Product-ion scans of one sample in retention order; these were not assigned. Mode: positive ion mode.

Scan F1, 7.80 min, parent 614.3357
{"peak_list": [[89.0569, 11], [105.0673, 45], [106.0816, 6], [133.0830, 18], [177.1055, 17], [188.1000, 23], [277.2041, 8], [321.1210, 6], [377.1984, 6], [480.6805, 8], [553.2441, 8], [569.3130, 6], [592.8157, 11], [611.3176, 23], [611.3538, 8], [611.8508, 22], [612.3484, 12], [614.3362, 100]]}

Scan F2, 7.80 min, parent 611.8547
{"peak_list": [[103.0522, 49], [105.0670, 100], [133.0866, 33], [134.0880, 33], [191.1120, 26], [215.0121, 31], [225.1260, 59], [276.1716, 38], [278.1018, 41], [287.1479, 25], [375.1002, 35], [375.2074, 28], [435.2143, 37], [479.7502, 26], [521.2159, 27], [565.2415, 28], [609.2048, 26], [610.2325, 29]]}

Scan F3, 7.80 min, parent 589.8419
{"peak_list": [[89.0579, 16], [105.0702, 100], [133.0839, 36], [144.0764, 14], [166.0924, 13], [232.1314, 11], [233.0724, 13], [251.1380, 14], [254.1454, 14], [313.2116, 10], [315.2118, 11], [330.1854, 13], [352.6907, 12], [375.0880, 13], [375.1784, 11], [550.9423, 14], [586.3738, 14], [589.8438, 17]]}

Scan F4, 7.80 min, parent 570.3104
{"peak_list": [[105.0689, 82], [106.0706, 8], [147.0761, 11], [164.1023, 7], [166.0822, 7], [177.1114, 8], [188.1000, 12], [189.0385, 11], [203.9900, 7], [209.1335, 8], [225.1309, 7], [251.0747, 12], [287.1429, 13], [308.1582, 7], [567.2958, 17], [567.7793, 15], [568.2996, 10], [570.3050, 100]]}

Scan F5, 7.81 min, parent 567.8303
{"peak_list": [[105.0685, 100], [106.0720, 20], [133.0919, 6], [146.0597, 5], [149.0915, 5], [175.0948, 5], [177.1099, 16], [188.0989, 6], [209.1488, 5], [225.1255, 7], [243.1443, 4], [254.1598, 8], [305.1419, 5], [463.2680, 5], [501.2629, 5], [511.2882, 5], [545.2933, 5], [567.8314, 6]]}

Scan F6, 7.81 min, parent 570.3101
{"peak_list": [[89.0602, 11], [105.0684, 54], [106.0692, 3], [133.0851, 3], [147.0766, 3], [177.1118, 4], [221.1408, 6], [225.1280, 3], [308.6797, 3], [330.1692, 3], [373.2080, 4], [507.2817, 3], [507.7805, 4], [559.2974, 3], [567.2995, 14], [567.8047, 12], [568.3323, 3], [570.3099, 100]]}

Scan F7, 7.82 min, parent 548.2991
{"peak_list": [[89.0602, 11], [105.0686, 92], [106.0719, 17], [123.0680, 7], [133.0754, 8], [163.0288, 11], [171.0595, 9], [177.1083, 7], [210.1133, 9], [225.1232, 8], [243.1190, 11], [315.1888, 8], [375.2036, 11], [545.2891, 29], [545.7896, 12], [545.8181, 10], [546.2874, 8], [548.2970, 100]]}

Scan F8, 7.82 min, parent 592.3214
{"peak_list": [[105.0665, 51], [133.0831, 8], [201.9066, 7], [216.1318, 8], [226.1372, 11], [255.1366, 7], [300.6736, 8], [330.1559, 8], [373.2124, 7], [406.2008, 7], [505.2422, 12], [530.8074, 8], [548.8060, 13], [549.2902, 7], [575.5367, 6], [589.3146, 15], [590.3186, 10], [592.3206, 100]]}

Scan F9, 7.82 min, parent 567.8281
{"peak_list": [[79.0519, 7], [105.0689, 100], [106.0683, 15], [117.0681, 9], [164.9213, 7], [188.1021, 10], [198.0078, 7], [221.1445, 7], [225.1182, 10], [233.0782, 7], [260.0919, 9], [277.0961, 7], [396.6869, 7], [478.1575, 7], [507.2809, 7], [546.2756, 7], [548.2121, 7], [567.8281, 12]]}

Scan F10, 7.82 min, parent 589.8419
{"peak_list": [[105.0685, 65], [133.0810, 92], [145.0276, 37], [165.1010, 34], [167.0833, 41], [175.0389, 39], [225.1308, 72], [247.2188, 37], [249.1298, 38], [303.1398, 51], [309.1981, 46], [333.2525, 34], [352.6934, 45], [432.7545, 41], [529.7947, 35], [570.8304, 45], [571.3856, 52], [589.8491, 100]]}

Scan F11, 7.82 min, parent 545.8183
{"peak_list": [[89.0577, 17], [103.0496, 32], [105.0692, 100], [106.0726, 24], [133.0843, 20], [155.0909, 17], [165.0672, 13], [166.0795, 15], [188.1086, 17], [210.1082, 17], [225.0614, 15], [257.1949, 17], [375.1952, 23], [394.2036, 15], [433.7512, 14], [435.7125, 14], [500.7771, 17], [512.2495, 14]]}

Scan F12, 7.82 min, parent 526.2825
{"peak_list": [[105.0682, 68], [106.0728, 5], [107.0682, 4], [133.0804, 8], [177.1154, 6], [188.1017, 4], [199.1194, 7], [265.9743, 4], [347.1584, 5], [385.1616, 6], [418.9878, 4], [480.2808, 4], [523.2740, 28], [523.7796, 11], [523.8102, 9], [524.3041, 4], [524.7708, 4], [526.2817, 100]]}

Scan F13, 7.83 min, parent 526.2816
{"peak_list": [[89.0568, 7], [95.0785, 6], [105.0690, 100], [106.0791, 6], [121.0639, 9], [133.0845, 10], [155.0972, 6], [166.0810, 7], [171.0816, 6], [269.0860, 6], [287.1398, 6], [435.2255, 8], [464.1744, 6], [523.2656, 39], [523.7761, 26], [524.2844, 7], [524.3513, 6], [526.2800, 90]]}

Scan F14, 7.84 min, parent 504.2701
{"peak_list": [[105.0668, 35], [117.0901, 8], [131.0849, 9], [139.0397, 9], [161.0650, 7], [189.0378, 9], [231.0620, 7], [254.1396, 6], [278.0294, 6], [351.1907, 6], [415.1926, 8], [435.2165, 11], [456.2085, 6], [501.2622, 26], [501.3369, 8], [501.7562, 12], [502.2639, 12], [504.2678, 100]]}

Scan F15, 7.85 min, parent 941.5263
{"peak_list": [[133.0842, 2], [185.0795, 2], [199.0917, 6], [225.1268, 2], [229.1056, 2], [241.0861, 2], [243.1210, 4], [271.1550, 2], [287.1418, 2], [331.1624, 3], [403.2365, 2], [407.0534, 2], [419.2249, 2], [523.2659, 2], [936.8057, 2], [937.5699, 9], [938.5760, 4], [941.5213, 100]]}

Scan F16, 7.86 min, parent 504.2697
{"peak_list": [[89.0612, 13], [105.0651, 27], [118.0414, 11], [133.0782, 20], [177.1047, 15], [179.1217, 15], [218.9916, 11], [278.1487, 17], [400.1775, 14], [433.1909, 42], [434.1954, 19], [438.1887, 17], [456.2069, 14], [501.2263, 15], [501.2545, 19], [501.7706, 14], [502.2560, 19], [504.2679, 100]]}

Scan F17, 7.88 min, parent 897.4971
{"peak_list": [[225.1241, 5], [260.9825, 4], [271.1544, 3], [291.2283, 3], [303.1445, 4], [304.1435, 4], [391.1906, 4], [479.2409, 3], [498.2233, 3], [580.6778, 3], [643.2363, 4], [853.4485, 3], [876.5146, 4], [893.5269, 9], [894.5109, 4], [894.5572, 4], [895.5528, 3], [897.4934, 100]]}

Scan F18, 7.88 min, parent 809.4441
{"peak_list": [[89.0588, 2], [105.0666, 4], [133.0586, 2], [177.1151, 4], [225.1251, 3], [243.1275, 3], [259.1081, 2], [287.1480, 2], [295.1483, 2], [401.1673, 3], [470.2400, 2], [485.3256, 2], [498.1922, 2], [805.4974, 3], [805.5721, 2], [806.4967, 4], [807.4848, 2], [809.4456, 100]]}

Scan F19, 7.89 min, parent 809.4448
{"peak_list": [[90.0619, 3], [133.0865, 7], [164.9593, 3], [169.0954, 4], [188.0659, 4], [215.0848, 4], [225.1233, 4], [275.1965, 3], [287.1450, 5], [333.2387, 3], [353.2242, 4], [357.2643, 3], [479.2380, 3], [483.2086, 3], [627.4476, 3], [805.4929, 4], [807.5009, 3], [809.4444, 100]]}

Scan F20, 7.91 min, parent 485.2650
{"peak_list": [[83.0824, 9], [110.1027, 5], [134.1043, 4], [148.9962, 23], [149.1254, 4], [149.9940, 5], [150.0638, 4], [224.1458, 4], [283.2651, 5], [337.2790, 21], [339.2756, 8], [359.2478, 5], [383.9629, 5], [398.1786, 5], [425.2213, 4], [463.2777, 6], [482.2752, 6], [485.2675, 100]]}

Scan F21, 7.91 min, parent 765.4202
{"peak_list": [[91.0735, 6], [105.0742, 7], [117.0903, 5], [127.0368, 5], [133.0849, 5], [141.0384, 5], [177.1160, 5], [202.0885, 4], [287.1626, 5], [301.1691, 4], [357.1386, 5], [461.3449, 4], [479.2474, 4], [515.7244, 5], [607.4249, 4], [749.5031, 5], [761.3940, 6], [765.4199, 100]]}

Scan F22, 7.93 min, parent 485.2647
{"peak_list": [[97.0644, 12], [99.0726, 11], [142.9403, 14], [148.9991, 43], [156.1841, 13], [188.0652, 12], [210.7907, 17], [221.1348, 11], [273.1304, 13], [277.0636, 11], [338.2757, 13], [385.1886, 15], [461.6752, 13], [471.3384, 17], [474.3147, 13], [482.2733, 19], [483.2601, 13], [485.2674, 100]]}

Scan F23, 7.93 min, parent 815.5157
{"peak_list": [[89.0522, 3], [141.0518, 4], [155.0616, 4], [171.0625, 5], [172.0686, 8], [199.0882, 5], [202.0803, 5], [271.1513, 7], [287.1465, 7], [375.1990, 5], [435.2053, 4], [523.2567, 8], [551.3057, 11], [553.3078, 5], [729.4042, 5], [811.5556, 5], [812.4685, 4], [815.5122, 100]]}

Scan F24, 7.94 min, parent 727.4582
{"peak_list": [[117.0924, 1], [134.0868, 1], [173.0778, 1], [199.0895, 3], [200.0934, 2], [215.0870, 1], [246.1071, 2], [331.1768, 2], [375.2006, 1], [385.1770, 13], [386.1810, 4], [391.1921, 1], [463.2462, 4], [641.3573, 2], [707.4835, 2], [724.5093, 3], [725.4472, 5], [727.4587, 100]]}

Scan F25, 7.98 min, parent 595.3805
{"peak_list": [[89.0578, 3], [155.0643, 2], [171.0220, 2], [171.0645, 4], [215.1013, 2], [243.1181, 4], [248.1883, 2], [271.1519, 2], [271.1635, 2], [331.1720, 4], [347.1688, 3], [407.2182, 2], [446.8961, 2], [451.2298, 3], [521.8089, 2], [592.4241, 2], [592.8712, 2], [595.3799, 100]]}

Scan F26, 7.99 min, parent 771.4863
{"peak_list": [[101.0619, 2], [171.0603, 2], [271.1520, 2], [292.2330, 1], [297.0271, 1], [411.0954, 1], [419.2296, 2], [445.0609, 1], [446.0627, 2], [447.0669, 1], [685.3870, 2], [686.3915, 1], [699.3975, 9], [700.3937, 3], [701.3949, 1], [768.5266, 2], [769.5481, 1], [771.4865, 100]]}

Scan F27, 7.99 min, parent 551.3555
{"peak_list": [[89.0541, 2], [133.0815, 2], [159.0418, 3], [161.1024, 3], [171.0657, 4], [199.0917, 10], [213.1127, 3], [271.1535, 4], [288.1513, 3], [303.1422, 4], [311.2005, 2], [317.1576, 3], [337.2643, 2], [477.2630, 3], [531.3724, 5], [548.3326, 5], [549.3428, 4], [551.3542, 100]]}

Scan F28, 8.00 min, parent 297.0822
{"peak_list": [[141.0543, 18], [147.1198, 19], [176.9812, 26], [205.0161, 15], [207.0296, 30], [223.0134, 15], [225.0470, 67], [227.0299, 15], [248.9890, 39], [265.0103, 21], [266.9957, 70], [268.0182, 20], [281.0504, 100], [282.0466, 35], [283.0291, 91], [284.0287, 41], [295.1949, 16], [297.0784, 15]]}

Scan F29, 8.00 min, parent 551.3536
{"peak_list": [[121.0628, 2], [133.0847, 7], [155.0668, 3], [171.0600, 3], [199.0923, 5], [210.1297, 3], [217.0667, 3], [232.0998, 2], [247.2084, 3], [277.0974, 3], [287.1462, 4], [465.2549, 4], [507.2691, 3], [548.3194, 6], [548.8190, 5], [548.8561, 4], [549.3318, 4], [551.3512, 100]]}

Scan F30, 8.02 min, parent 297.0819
{"peak_list": [[91.0535, 37], [109.0991, 30], [133.0782, 36], [207.0364, 36], [225.0351, 55], [226.0451, 42], [248.9885, 93], [265.0184, 64], [267.0142, 99], [268.0054, 20], [279.2275, 63], [280.2266, 29], [281.0520, 36], [282.8778, 39], [283.0323, 100], [284.0292, 32], [285.0195, 42]]}

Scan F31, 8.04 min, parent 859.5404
{"peak_list": [[89.0576, 2], [133.0867, 1], [155.0733, 1], [199.0940, 1], [287.1459, 1], [315.1766, 1], [331.1731, 1], [419.2273, 2], [479.2448, 1], [567.3013, 1], [595.3345, 1], [611.3279, 1], [773.4264, 7], [774.4363, 2], [787.4440, 1], [855.5927, 4], [856.5914, 2], [859.5405, 100]]}

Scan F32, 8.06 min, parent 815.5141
{"peak_list": [[155.0639, 1], [171.0630, 1], [199.0924, 2], [243.1169, 1], [271.1501, 2], [287.1488, 1], [331.1728, 2], [375.1970, 1], [435.2159, 1], [463.2486, 2], [551.3029, 2], [567.2955, 1], [729.4013, 9], [730.4030, 2], [743.4232, 1], [811.5593, 4], [812.5722, 2], [815.5132, 100]]}

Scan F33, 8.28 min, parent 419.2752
{"peak_list": [[89.0576, 6], [121.0608, 4], [133.0254, 4], [155.0644, 5], [164.0425, 3], [174.0610, 4], [183.0406, 12], [237.2122, 4], [263.1237, 4], [273.9905, 4], [287.2595, 3], [293.1298, 3], [404.1134, 3], [415.1887, 8], [416.7192, 4], [416.7526, 5], [417.2580, 4], [419.2734, 100]]}

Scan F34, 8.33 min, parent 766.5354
{"peak_list": [[87.0417, 30], [113.0644, 23], [134.1015, 18], [135.0779, 18], [144.0939, 19], [177.1170, 25], [248.2171, 21], [259.1331, 27], [315.1804, 33], [340.0695, 21], [342.0238, 21], [353.2271, 28], [538.4066, 19], [608.2776, 20], [670.0566, 19], [690.8312, 19], [749.5013, 21], [766.5322, 100]]}

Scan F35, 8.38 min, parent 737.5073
{"peak_list": [[127.0858, 2], [133.0848, 3], [134.0867, 3], [207.0941, 2], [211.0428, 3], [306.2388, 2], [397.8894, 2], [417.2014, 3], [423.2455, 2], [534.6130, 2], [546.2145, 2], [689.3375, 2], [719.4811, 4], [720.4981, 2], [733.4904, 2], [733.5700, 4], [735.4575, 5], [737.5025, 100]]}

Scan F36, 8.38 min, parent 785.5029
{"peak_list": [[177.1563, 6], [204.0669, 6], [228.1268, 4], [232.0899, 4], [241.1096, 5], [255.1190, 5], [263.1325, 4], [310.1765, 5], [314.2694, 6], [331.1760, 4], [484.2539, 4], [551.3024, 4], [685.3784, 6], [698.4183, 4], [781.5305, 53], [782.5457, 29], [783.5334, 9], [785.5021, 100]]}

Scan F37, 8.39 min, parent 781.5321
{"peak_list": [[91.0747, 7], [127.0411, 8], [147.0762, 13], [171.0622, 12], [171.0939, 8], [175.1036, 10], [177.0564, 7], [178.1086, 8], [218.9936, 9], [223.1221, 9], [237.1618, 8], [438.2282, 7], [487.1496, 8], [685.3645, 8], [696.7898, 9], [777.5848, 8], [778.4969, 9], [781.5377, 100]]}

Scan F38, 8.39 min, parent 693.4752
{"peak_list": [[89.0325, 1], [121.0473, 1], [133.0792, 2], [165.0897, 1], [246.1076, 1], [460.2240, 1], [462.0991, 1], [512.6657, 1], [518.4250, 1], [549.4456, 1], [595.3856, 1], [611.4017, 2], [628.4304, 1], [675.4706, 2], [689.5316, 2], [690.4132, 1], [691.4590, 2], [693.4734, 100]]}

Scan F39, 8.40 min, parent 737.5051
{"peak_list": [[89.0552, 5], [172.0735, 5], [179.1145, 3], [223.1706, 4], [260.1485, 4], [335.2554, 3], [435.2012, 3], [523.2057, 3], [569.9569, 3], [601.6567, 3], [619.3676, 7], [641.3476, 3], [643.3415, 3], [665.3585, 4], [733.5492, 4], [734.4706, 5], [735.4848, 3], [737.5042, 100]]}

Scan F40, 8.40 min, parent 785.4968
{"peak_list": [[117.0688, 2], [117.0860, 3], [121.1029, 2], [125.0301, 2], [215.0838, 2], [243.1145, 4], [259.1064, 3], [262.2275, 2], [265.1562, 3], [408.9817, 2], [480.2447, 3], [507.2924, 3], [685.3673, 3], [781.5246, 11], [782.4904, 4], [782.5534, 7], [783.5298, 4], [785.5032, 100]]}

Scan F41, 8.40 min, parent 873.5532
{"peak_list": [[90.0651, 3], [133.0855, 6], [163.1199, 3], [232.1025, 3], [233.1464, 3], [263.2431, 4], [287.1396, 8], [298.0882, 3], [507.2805, 4], [567.2809, 3], [601.1735, 3], [773.4178, 7], [787.6118, 3], [852.5573, 3], [853.4442, 3], [869.5879, 4], [870.5906, 4], [873.5519, 100]]}

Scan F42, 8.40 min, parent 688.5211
{"peak_list": [[85.1011, 28], [89.0564, 23], [164.1142, 19], [209.1663, 21], [344.3155, 28], [349.2779, 18], [350.2725, 18], [350.3163, 21], [379.1081, 22], [421.2303, 21], [564.3901, 24], [578.7130, 21], [582.6324, 19], [671.4707, 36], [684.4290, 40], [685.4434, 100], [686.4316, 30], [688.5220, 79]]}

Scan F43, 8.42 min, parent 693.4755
{"peak_list": [[119.0506, 4], [147.0804, 3], [148.0797, 3], [159.1544, 3], [167.0893, 2], [227.1180, 3], [261.2218, 4], [286.0684, 3], [301.1210, 3], [341.2064, 3], [439.0638, 3], [534.2660, 3], [539.7703, 3], [629.9068, 3], [650.4582, 3], [675.4606, 7], [678.4706, 3], [693.4759, 100]]}

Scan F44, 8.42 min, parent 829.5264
{"peak_list": [[199.0905, 3], [215.0871, 3], [243.1167, 4], [275.2065, 3], [305.2460, 3], [331.2054, 2], [332.9934, 2], [347.1621, 3], [393.2921, 2], [479.2357, 3], [483.2215, 2], [483.2533, 3], [598.1868, 2], [729.4081, 4], [808.5457, 3], [825.5684, 8], [826.5993, 3], [829.5273, 100]]}

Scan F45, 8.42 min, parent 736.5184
{"peak_list": [[86.1046, 23], [87.0403, 17], [133.0618, 17], [133.0804, 15], [145.0819, 15], [171.0610, 16], [261.2278, 15], [305.2508, 27], [331.1638, 18], [339.0699, 15], [395.1031, 21], [431.0889, 17], [463.2496, 29], [550.2296, 16], [561.2975, 15], [719.5215, 17], [733.4769, 27], [736.5167, 100]]}

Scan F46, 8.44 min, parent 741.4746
{"peak_list": [[133.0894, 1], [135.1146, 1], [169.0838, 1], [199.0912, 2], [213.1093, 2], [250.1891, 1], [261.2108, 1], [287.1407, 2], [409.0677, 1], [463.2466, 2], [479.2448, 1], [611.7731, 1], [638.3817, 1], [641.3494, 4], [642.3545, 1], [737.5162, 4], [738.4949, 2], [741.4803, 100]]}

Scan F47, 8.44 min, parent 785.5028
{"peak_list": [[89.0590, 2], [117.0936, 2], [133.0874, 2], [156.0765, 1], [201.0788, 2], [243.1156, 2], [243.1422, 2], [246.1063, 1], [287.1477, 2], [331.1660, 3], [344.3086, 2], [435.2229, 3], [685.3623, 6], [686.3751, 1], [764.5210, 2], [781.5404, 5], [782.5529, 3], [785.5013, 100]]}

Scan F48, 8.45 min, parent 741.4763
{"peak_list": [[127.0338, 1], [133.0866, 2], [199.0951, 2], [216.0936, 1], [219.0913, 1], [243.1241, 1], [331.1743, 1], [347.1664, 2], [465.6700, 1], [528.2266, 1], [598.7457, 1], [641.3507, 4], [655.3358, 1], [720.4897, 1], [721.4921, 1], [737.5457, 1], [738.5239, 3], [741.4750, 100]]}

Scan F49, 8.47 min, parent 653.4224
{"peak_list": [[89.0558, 2], [101.0539, 1], [123.1257, 1], [155.0691, 1], [183.0946, 1], [188.0802, 1], [256.0773, 1], [261.2215, 1], [262.2303, 1], [287.1400, 1], [303.1477, 1], [374.1622, 2], [375.1943, 3], [553.3090, 3], [649.5030, 1], [650.4449, 1], [651.2008, 1], [653.4236, 100]]}

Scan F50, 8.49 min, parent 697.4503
{"peak_list": [[127.0370, 1], [141.0549, 1], [155.0632, 1], [170.0868, 1], [183.0988, 1], [184.1017, 1], [199.0884, 1], [271.1540, 1], [305.2401, 1], [419.2231, 1], [528.9987, 1], [597.3211, 3], [666.4796, 1], [692.6901, 1], [693.5009, 2], [694.5161, 2], [695.4244, 1], [697.4495, 100]]}

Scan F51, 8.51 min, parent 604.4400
{"peak_list": [[89.0579, 23], [90.0615, 13], [133.0842, 40], [152.9264, 13], [165.0918, 16], [221.1330, 24], [227.1254, 13], [243.1241, 13], [261.2214, 37], [302.0724, 13], [305.2243, 18], [305.2495, 23], [306.2498, 22], [468.0244, 16], [509.2859, 13], [587.4114, 27], [588.4218, 33], [604.4393, 100]]}

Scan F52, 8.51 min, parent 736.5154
{"peak_list": [[89.0579, 16], [121.0619, 16], [133.0859, 15], [188.0612, 10], [221.1503, 6], [243.1189, 7], [261.2172, 16], [262.2169, 10], [305.2482, 18], [331.1428, 8], [353.2142, 7], [375.1933, 6], [379.2901, 7], [455.1752, 7], [628.3362, 7], [641.3409, 7], [719.4911, 21], [736.5176, 100]]}

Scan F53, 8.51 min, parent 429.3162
{"peak_list": [[97.0629, 4], [121.0598, 3], [160.9373, 3], [165.0952, 5], [178.0930, 7], [269.1089, 5], [283.0245, 4], [315.1876, 4], [345.0175, 5], [349.1027, 9], [357.2319, 3], [413.0946, 5], [427.2102, 40], [429.3150, 100]]}

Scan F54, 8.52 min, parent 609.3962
{"peak_list": [[117.0949, 1], [121.0238, 1], [125.1054, 2], [127.0429, 1], [155.0606, 2], [188.0639, 1], [217.0838, 1], [232.0883, 1], [243.1199, 1], [321.9310, 1], [351.2657, 1], [509.2610, 2], [509.2863, 1], [510.2686, 2], [523.2899, 2], [524.2777, 1], [607.3010, 1], [609.3981, 100]]}

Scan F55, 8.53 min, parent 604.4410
{"peak_list": [[89.0558, 24], [121.0638, 19], [133.0840, 33], [165.0907, 21], [177.0962, 12], [221.0193, 17], [261.2213, 25], [262.2253, 16], [278.9653, 14], [287.2266, 12], [305.2344, 14], [349.2725, 12], [387.2256, 26], [509.2606, 29], [515.3187, 14], [587.4111, 46], [589.4293, 20], [604.4456, 100]]}

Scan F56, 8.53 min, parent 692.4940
{"peak_list": [[89.0574, 21], [117.0716, 9], [121.0633, 8], [133.0876, 14], [136.0802, 8], [167.1094, 13], [177.1059, 13], [191.1010, 9], [261.2207, 22], [305.2473, 27], [306.2572, 10], [331.1721, 9], [371.0390, 8], [419.2160, 10], [660.1779, 9], [675.4733, 15], [676.4774, 15], [692.4938, 100]]}

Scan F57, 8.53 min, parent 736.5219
{"peak_list": [[165.0912, 38], [180.0517, 53], [209.1186, 35], [218.0761, 43], [235.1137, 38], [237.0994, 46], [261.2222, 53], [268.1048, 59], [271.1545, 34], [305.2417, 59], [482.0455, 43], [638.2755, 40], [639.2866, 43], [642.2156, 35], [717.7883, 38], [733.4547, 37], [733.5101, 75], [736.5181, 100]]}

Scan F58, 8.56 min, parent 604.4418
{"peak_list": [[89.0566, 75], [133.0836, 33], [141.0734, 12], [147.0783, 15], [177.1296, 12], [200.9770, 13], [209.1134, 12], [261.2206, 33], [262.2255, 13], [272.1028, 17], [305.2445, 62], [347.1621, 12], [395.9255, 14], [509.2768, 19], [558.1831, 16], [587.4082, 36], [588.4139, 33], [604.4483, 100]]}

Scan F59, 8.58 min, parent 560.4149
{"peak_list": [[89.0563, 37], [121.0620, 41], [133.0834, 31], [149.1337, 18], [155.0577, 20], [163.1102, 23], [165.0800, 34], [221.1397, 20], [261.2176, 52], [262.2247, 32], [273.9660, 18], [305.2426, 60], [306.2507, 24], [403.2539, 22], [543.3905, 58], [544.4008, 38], [557.1751, 23], [560.4144, 100]]}

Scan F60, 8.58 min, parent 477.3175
{"peak_list": [[83.0835, 4], [117.0811, 3], [119.0843, 6], [175.1316, 11], [203.0587, 4], [233.1613, 6], [275.1562, 3], [285.1020, 5], [296.1279, 4], [338.1195, 5], [338.1604, 5], [373.1717, 5], [374.9402, 4], [411.1731, 3], [445.2657, 3], [446.2752, 5], [475.2613, 5], [477.3184, 100]]}

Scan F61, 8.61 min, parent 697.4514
{"peak_list": [[87.0413, 5], [101.0968, 4], [117.0896, 12], [118.0943, 2], [141.1672, 2], [159.1333, 3], [171.0583, 4], [175.1312, 15], [217.1761, 2], [218.9954, 2], [219.1826, 2], [233.1726, 8], [317.1166, 2], [333.1995, 2], [349.2533, 4], [597.3185, 5], [693.4937, 5], [697.4502, 100]]}

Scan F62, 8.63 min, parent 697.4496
{"peak_list": [[99.0821, 2], [101.0926, 2], [102.1007, 2], [117.0888, 17], [169.0797, 2], [175.1303, 10], [176.1404, 2], [206.8796, 2], [233.1741, 7], [243.1182, 2], [292.2182, 2], [336.2198, 2], [488.2828, 2], [535.3294, 2], [597.3214, 7], [611.3484, 2], [677.4930, 2], [697.4485, 100]]}

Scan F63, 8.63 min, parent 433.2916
{"peak_list": [[101.0197, 7], [131.0046, 8], [142.0926, 9], [211.0670, 13], [234.9919, 7], [247.0865, 8], [321.0891, 12], [329.8587, 6], [351.9878, 7], [353.1943, 4], [355.2160, 7], [370.1612, 9], [421.7421, 10], [423.2205, 8], [431.6842, 6], [433.2912, 100]]}

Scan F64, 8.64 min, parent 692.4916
{"peak_list": [[83.0069, 58], [89.0588, 96], [133.0828, 74], [147.0783, 54], [159.1187, 46], [175.1160, 52], [201.0566, 54], [261.2347, 82], [283.1933, 56], [317.1658, 56], [367.2265, 48], [377.7813, 56], [456.9804, 56], [479.9662, 64], [519.3912, 66], [596.4217, 50], [675.4892, 98], [692.4979, 100]]}

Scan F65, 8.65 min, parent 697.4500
{"peak_list": [[101.0924, 3], [101.1084, 2], [115.0735, 3], [117.0925, 9], [118.0931, 3], [132.9773, 2], [175.1317, 7], [176.1364, 2], [229.0985, 3], [233.1729, 3], [252.1901, 2], [291.2138, 2], [333.2022, 2], [463.2470, 3], [467.7680, 4], [693.4886, 2], [695.4829, 2], [697.4500, 100]]}

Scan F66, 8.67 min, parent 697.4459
{"peak_list": [[101.0956, 3], [115.0736, 5], [118.0930, 3], [141.0532, 3], [149.0591, 3], [163.1134, 3], [175.1340, 9], [213.1115, 3], [217.1731, 4], [233.1749, 3], [315.0623, 3], [350.1557, 3], [388.2078, 4], [517.2343, 3], [542.7720, 3], [597.3346, 5], [693.5026, 3], [697.4497, 100]]}

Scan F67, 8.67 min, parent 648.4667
{"peak_list": [[89.0552, 43], [121.0588, 38], [133.0832, 81], [141.1620, 48], [164.0794, 40], [207.1221, 34], [305.2677, 32], [391.1596, 35], [399.9342, 34], [464.2237, 35], [491.2805, 38], [533.2972, 35], [550.2573, 79], [553.3092, 39], [626.2083, 35], [631.4636, 49], [645.2313, 34], [648.4630, 100]]}

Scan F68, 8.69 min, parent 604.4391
{"peak_list": [[89.0573, 36], [133.0813, 30], [166.0922, 48], [197.1071, 36], [199.0920, 36], [219.9761, 47], [261.2167, 44], [262.2264, 30], [284.1691, 33], [332.1852, 44], [403.2122, 52], [445.2103, 30], [459.1870, 40], [477.9248, 33], [587.2899, 32], [587.3986, 44], [588.4365, 45], [604.4470, 100]]}

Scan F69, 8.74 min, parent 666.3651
{"peak_list": [[103.0522, 21], [105.0683, 41], [172.0746, 13], [177.1083, 17], [189.0775, 17], [219.1275, 19], [246.1111, 14], [421.2190, 13], [551.3011, 15], [566.2515, 17], [595.3239, 19], [655.3216, 16], [663.3541, 50], [663.4703, 65], [663.8540, 19], [663.8892, 22], [664.4656, 36], [666.3622, 100]]}

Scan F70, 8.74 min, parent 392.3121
{"peak_list": [[154.9388, 6], [190.0662, 6], [228.0607, 4], [232.0664, 5], [333.1003, 3], [365.1488, 5], [379.2653, 5], [389.8494, 5], [390.1139, 4], [392.3169, 100]]}

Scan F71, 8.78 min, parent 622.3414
{"peak_list": [[105.0656, 15], [106.0703, 8], [152.0591, 5], [170.0778, 6], [177.1079, 8], [188.0982, 5], [303.1394, 5], [331.1861, 7], [339.1683, 6], [419.2525, 8], [516.7685, 5], [560.9500, 5], [619.3548, 6], [619.4373, 13], [619.8615, 26], [620.3656, 21], [620.4384, 10], [622.3405, 100]]}

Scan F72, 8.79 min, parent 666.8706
{"peak_list": [[105.0675, 100], [171.0555, 21], [174.0697, 25], [185.1516, 22], [272.1546, 33], [284.1339, 24], [287.1696, 30], [383.6936, 36], [454.1547, 26], [503.2383, 31], [551.8191, 22], [552.3143, 23], [569.3107, 29], [640.3182, 23], [663.4591, 92], [663.8416, 27], [664.4755, 74], [664.9031, 25]]}

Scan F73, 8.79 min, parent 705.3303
{"peak_list": [[213.1189, 3], [247.1986, 3], [266.1370, 3], [430.1416, 3], [447.2196, 6], [474.2119, 3], [475.2048, 11], [476.2098, 7], [503.2207, 3], [535.1969, 4], [535.2339, 7], [549.2511, 5], [593.2314, 3], [607.2439, 3], [608.2639, 100], [608.3428, 3], [609.2690, 26], [610.2849, 7]]}

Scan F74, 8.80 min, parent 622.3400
{"peak_list": [[105.0684, 13], [107.9657, 6], [133.0891, 8], [233.9496, 6], [251.0784, 10], [258.8675, 7], [309.1861, 8], [347.1790, 7], [356.2167, 6], [416.1988, 8], [419.7272, 8], [420.2299, 8], [595.3332, 6], [611.8640, 7], [619.3405, 13], [619.4333, 44], [620.3390, 10], [622.3388, 100]]}

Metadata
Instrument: maXis 4G
Study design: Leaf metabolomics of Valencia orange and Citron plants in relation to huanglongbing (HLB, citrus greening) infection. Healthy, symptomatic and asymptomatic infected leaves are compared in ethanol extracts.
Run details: run type: blank
Data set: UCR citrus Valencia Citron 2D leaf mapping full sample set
